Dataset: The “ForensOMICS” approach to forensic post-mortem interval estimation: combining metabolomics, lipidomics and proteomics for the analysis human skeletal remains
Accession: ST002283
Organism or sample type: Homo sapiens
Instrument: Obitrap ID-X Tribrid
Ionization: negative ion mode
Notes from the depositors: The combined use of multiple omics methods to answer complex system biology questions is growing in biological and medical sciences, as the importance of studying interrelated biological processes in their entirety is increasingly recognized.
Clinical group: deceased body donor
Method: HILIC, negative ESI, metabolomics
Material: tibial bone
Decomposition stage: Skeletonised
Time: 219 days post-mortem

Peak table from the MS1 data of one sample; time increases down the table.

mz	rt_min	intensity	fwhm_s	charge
725.606	7.55	1.4e5	20	1
757.547	7.55	1.3e5	8	1
884.734	7.55	5.5e4	5	1
755.538	7.55	4.9e4	13	-
583.388	7.55	4.1e4	4	1
910.634	7.55	3.2e4	3	-
771.611	7.56	5.4e4	7	-
893.518	7.56	3.4e4	6	-
709.559	7.56	3.0e4	3	-
380.861	7.56	2.8e4	39	-
801.609	7.57	7.7e4	7	1
623.523	7.57	4.0e4	3	-
743.616	7.57	3.5e4	11	-
790.602	7.57	3.3e4	5	-
827.625	7.57	2.7e4	5	-
560.347	7.58	1.2e5	46	-
651.497	7.58	6.6e4	5	1
892.613	7.58	6.2e4	4	1
886.749	7.58	5.1e4	6	-
825.532	7.58	4.5e4	5	1
928.761	7.58	3.4e4	7	-
758.493	7.58	2.8e4	4	-
611.381	7.58	2.8e4	36	-
728.386	7.58	2.7e4	27	-
560.479	7.60	3.7e4	6	-
1139.278	7.60	2.8e4	5	-
663.565	7.61	1.1e5	5	1
810.523	7.61	1.0e5	6	1
509.492	7.61	9.4e4	7	1
570.508	7.61	7.8e4	6	1
852.495	7.61	5.3e4	6	-
784.508	7.61	1.4e5	6	1
1167.254	7.61	9.1e4	4	1
701.606	7.61	3.4e4	3	-
1140.278	7.61	3.4e4	4	-
756.350	7.61	3.0e4	10	-
650.366	7.62	6.6e4	29	-
878.509	7.62	3.6e4	5	-
401.923	7.62	3.4e4	16	-
1046.770	7.63	6.7e4	5	1
902.635	7.63	5.5e4	5	1
681.505	7.63	4.9e4	13	-
844.413	7.63	4.9e4	31	-
630.520	7.63	2.8e4	5	-
756.551	7.64	1.5e5	6	-
642.376	7.64	1.5e5	56	-
732.437	7.64	1.2e5	56	-
836.614	7.64	5.9e4	29	-
822.610	7.64	3.5e4	11	-
824.539	7.64	3.4e4	7	-
920.597	7.64	3.1e4	24	-
683.311	7.64	2.8e4	15	-
946.497	7.64	2.7e4	5	-
573.523	7.65	4.0e4	19	-
730.537	7.65	4.0e4	7	1
640.550	7.65	3.2e4	7	-
383.144	7.65	2.8e4	34	-
625.259	7.65	2.7e4	16	1
530.368	7.66	1.6e5	83	1
765.633	7.66	9.5e4	6	1
756.461	7.66	3.2e4	25	-
483.326	7.67	1.5e5	46	-
733.438	7.67	5.2e4	19	-
701.584	7.67	3.6e4	4	-
1071.684	7.67	3.5e4	6	1
600.519	7.68	1.3e5	3	1
689.582	7.68	4.8e4	4	-
876.619	7.68	3.5e4	4	-
714.497	7.68	2.8e4	4	-
590.489	7.69	1.5e5	5	1
617.508	7.69	5.8e4	6	-
843.565	7.69	3.3e4	6	-
668.506	7.69	3.3e4	6	-
792.581	7.69	3.2e4	4	-
512.876	7.69	3.0e4	61	-
789.473	7.69	3.0e4	25	-
972.657	7.69	2.9e4	15	-
598.427	7.70	7.2e4	5	1
370.159	7.70	3.6e4	18	-
886.750	7.71	1.3e5	5	1
536.504	7.71	9.7e4	7	1
616.428	7.71	9.3e4	7	1
599.524	7.71	7.5e4	5	-
723.532	7.71	7.0e4	4	1
775.580	7.71	6.1e4	5	-
729.553	7.71	4.2e4	6	-
874.611	7.71	3.8e4	32	-
523.507	7.71	3.4e4	11	-
618.520	7.72	1.4e5	7	1
977.638	7.72	1.3e5	5	1
699.491	7.72	5.4e4	6	1
605.476	7.72	5.3e4	5	1
938.660	7.72	4.2e4	5	1
619.430	7.72	4.2e4	7	-
830.684	7.72	3.6e4	5	-
1045.626	7.72	3.5e4	4	-
634.344	7.72	3.1e4	52	-
669.311	7.73	7.6e4	5	1
1033.624	7.73	4.8e4	7	1
578.552	7.73	3.4e4	5	-
640.465	7.73	3.2e4	3	-
718.483	7.73	3.2e4	5	-
724.594	7.73	3.0e4	38	-
690.532	7.73	2.9e4	5	-
676.516	7.74	1.1e5	6	1
648.485	7.74	8.0e4	6	1
595.485	7.74	7.0e4	6	1
1120.017	7.74	5.3e4	5	1
878.553	7.74	3.5e4	43	-
618.427	7.75	1.0e5	6	-
694.490	7.75	8.4e4	5	1
1003.653	7.75	6.0e4	6	1
814.570	7.75	5.8e4	5	1
620.519	7.75	5.0e4	6	-
623.525	7.75	4.7e4	5	-
634.470	7.75	3.8e4	5	-
886.575	7.75	2.9e4	6	-
762.562	7.75	2.9e4	11	-
566.901	7.75	2.8e4	14	-
818.588	7.76	1.3e5	5	1
626.538	7.76	1.1e5	8	1
697.575	7.76	7.3e4	7	-
571.511	7.76	5.4e4	4	-
634.516	7.77	1.3e5	6	1
612.518	7.77	1.3e5	5	1
535.507	7.77	1.1e5	14	-
616.504	7.77	5.8e4	6	-
840.565	7.77	4.9e4	28	-
774.602	7.77	3.6e4	10	-
491.399	7.77	3.6e4	8	-
377.299	7.77	3.4e4	25	-
509.492	7.78	1.4e5	6	1
777.609	7.78	1.0e5	5	1
704.520	7.78	7.7e4	8	1
602.489	7.78	6.9e4	5	-
560.479	7.78	4.7e4	5	-
603.493	7.78	4.7e4	5	-
1086.702	7.78	3.1e4	10	-
712.531	7.78	2.9e4	5	-
570.508	7.79	1.1e5	5	-
798.423	7.79	5.6e4	11	-
754.547	7.79	4.6e4	19	-
698.579	7.79	4.0e4	9	-
651.531	7.79	3.1e4	7	-
743.616	7.79	3.0e4	6	-
587.498	7.79	2.8e4	5	-
858.572	7.79	2.7e4	10	-
873.607	7.80	5.0e4	22	-
726.547	7.80	3.0e4	7	-
481.461	7.80	2.9e4	8	-
658.560	7.81	1.5e5	5	1
648.532	7.81	9.0e4	6	1
840.470	7.81	3.8e4	9	-
675.549	7.81	3.2e4	4	-
495.360	7.81	2.7e4	10	-
625.542	7.83	1.3e5	5	-
652.561	7.83	1.2e5	6	1
749.547	7.83	9.4e4	6	1
960.713	7.83	6.1e4	5	1
810.716	7.83	5.4e4	5	1
780.563	7.83	4.0e4	23	1
741.601	7.83	3.5e4	13	1
647.537	7.83	3.1e4	6	-
625.514	7.84	1.6e5	7	1
677.581	7.84	1.6e5	6	1
873.666	7.84	7.2e4	6	1
844.602	7.84	4.7e4	6	-
912.601	7.84	3.8e4	20	-
830.588	7.85	1.2e5	5	1
689.557	7.85	3.8e4	5	-
641.509	7.85	2.9e4	8	-
681.522	7.86	8.4e4	4	1
796.594	7.86	4.1e4	23	-
745.569	7.86	3.0e4	5	-
771.583	7.86	3.0e4	5	-
866.510	7.86	2.8e4	5	-
624.518	7.87	1.2e5	8	-
537.487	7.87	8.2e4	5	1
743.531	7.87	7.7e4	4	-
614.489	7.87	7.4e4	7	-
798.523	7.87	6.8e4	7	1
484.328	7.87	5.3e4	30	-
877.550	7.87	5.0e4	29	-
613.424	7.87	4.3e4	5	1
667.560	7.87	3.8e4	5	1
847.652	7.87	3.7e4	5	-
913.600	7.87	3.4e4	9	-
802.581	7.87	3.3e4	10	-
798.593	7.87	3.2e4	9	-
1047.773	7.87	3.1e4	4	-
696.537	7.88	1.1e5	5	1
561.523	7.88	7.5e4	6	-
597.427	7.88	3.7e4	3	-
954.649	7.88	3.1e4	27	-
607.456	7.89	5.4e4	4	1
518.300	7.89	3.2e4	4	-
789.610	7.90	6.1e4	6	-
616.505	7.90	5.2e4	5	-
711.459	7.90	4.9e4	5	1
582.543	7.90	4.8e4	4	1
